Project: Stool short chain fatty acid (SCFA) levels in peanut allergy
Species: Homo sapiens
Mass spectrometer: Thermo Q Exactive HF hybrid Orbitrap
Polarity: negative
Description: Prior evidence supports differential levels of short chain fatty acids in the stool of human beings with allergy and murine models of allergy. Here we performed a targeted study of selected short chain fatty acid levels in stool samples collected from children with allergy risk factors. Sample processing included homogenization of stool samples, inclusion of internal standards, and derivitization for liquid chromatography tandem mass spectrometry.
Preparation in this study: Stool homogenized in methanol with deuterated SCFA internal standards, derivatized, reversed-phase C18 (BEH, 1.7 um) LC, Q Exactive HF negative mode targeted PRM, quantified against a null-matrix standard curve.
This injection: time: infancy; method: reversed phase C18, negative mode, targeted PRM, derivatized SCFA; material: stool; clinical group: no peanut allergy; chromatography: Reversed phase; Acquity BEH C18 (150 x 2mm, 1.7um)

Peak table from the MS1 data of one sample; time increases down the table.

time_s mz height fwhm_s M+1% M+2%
623 311.013 2.1e4 25 - -
623 199.134 1.9e4 10 - -
623 398.990 7.9e3 34 - -
623 166.014 7.2e3 5 - -
623 291.028 7.0e3 4 - -
623 468.994 6.6e3 4 - -
624 275.013 8.7e3 10 - -
624 299.012 6.8e3 3 - -
624 367.060 6.2e3 11 - -
624 409.031 5.9e3 5 - -
624 235.098 1.4e4 4 - -
624 464.220 8.0e3 1 - -
624 298.888 8.0e3 2 - -
624 174.997 6.7e3 8 - -
624 215.129 5.9e3 2 - -
624 429.001 6.6e3 2 - -
625 329.234 3.1e4 3 24 -
625 493.225 7.6e3 2 - -
625 187.888 7.5e3 22 - -
625 222.911 6.2e3 2 - -
625 159.938 5.8e3 2 - -
625 461.007 9.3e3 14 - -
625 234.158 6.6e3 3 - -
625 271.038 6.2e3 2 - -
625 379.004 6.2e3 2 - -
625 466.998 8.6e3 11 - -
625 425.026 8.4e3 22 - -
625 345.038 7.7e3 3 - -
625 251.015 7.3e3 8 - -
625 185.003 7.1e3 2 - -
625 219.045 6.6e3 3 - -
625 418.308 6.4e3 2 - -
625 235.990 1.3e4 3 - -
626 388.986 8.9e3 18 - -
626 212.998 7.5e3 2 - -
626 282.954 7.3e3 1 - -
626 207.005 6.7e3 7 - -
626 302.899 6.1e3 8 - -
626 347.013 9.1e3 16 - -
626 309.018 7.6e3 13 - -
626 364.878 6.6e3 2 - -
626 327.974 6.4e3 3 - -
626 434.991 6.3e3 2 - -
626 356.980 6.2e3 3 - -
626 334.121 2.5e4 3 - -
626 219.950 7.2e3 8 - -
626 447.008 6.7e3 4 - -
626 287.016 6.5e3 2 - -
626 166.926 9.9e3 21 - -
626 291.028 7.2e3 7 - -
627 254.892 8.5e3 4 - -
627 203.844 7.3e3 12 - -
627 407.016 6.7e3 4 - -
627 174.915 6.5e3 3 - -
627 344.996 1.2e4 25 - -
627 447.128 9.0e3 2 - -
627 176.952 7.1e3 1 - -
627 220.984 6.3e3 2 - -
627 242.990 6.8e3 5 - -
628 328.987 7.3e3 11 - -
628 245.002 9.7e3 28 - -
628 409.051 6.5e3 5 - -
628 352.989 6.3e3 2 - -
629 322.994 1.0e4 8 - -
629 213.104 7.4e3 6 - -
629 393.020 7.3e3 13 - -
629 337.206 7.0e3 7 - -
629 409.031 6.6e3 3 - -
629 257.026 6.5e3 2 - -
629 237.925 6.0e3 2 - -
629 212.998 9.0e3 3 - -
629 362.970 6.7e3 3 - -
629 254.990 6.0e3 5 - -
629 151.039 7.6e3 4 - -
629 333.939 6.2e3 5 - -
629 196.984 6.2e3 3 - -
629 235.990 1.3e4 5 - -
629 298.888 8.0e3 5 - -
629 379.004 6.6e3 1 - -
630 280.986 8.3e3 7 - -
630 399.027 8.1e3 6 - -
630 170.987 1.1e4 30 - -
630 434.992 8.0e3 5 - -
630 315.064 7.8e3 4 - -
630 197.076 6.3e3 5 - -
630 311.834 6.2e3 3 - -
630 417.038 7.6e3 15 - -
630 230.900 7.3e3 4 - -
630 360.994 7.1e3 3 - -
630 397.010 1.0e4 11 - -
630 159.938 6.1e3 5 - -
631 234.984 1.1e4 42 - -
631 329.043 7.7e3 12 - -
631 249.000 6.9e3 2 - -
631 289.106 8.6e3 3 - -
631 366.984 6.4e3 3 - -
631 281.003 2.6e4 7 - -
631 306.999 7.9e3 7 - -
631 174.998 7.0e3 3 - -
631 267.909 6.9e3 2 - -
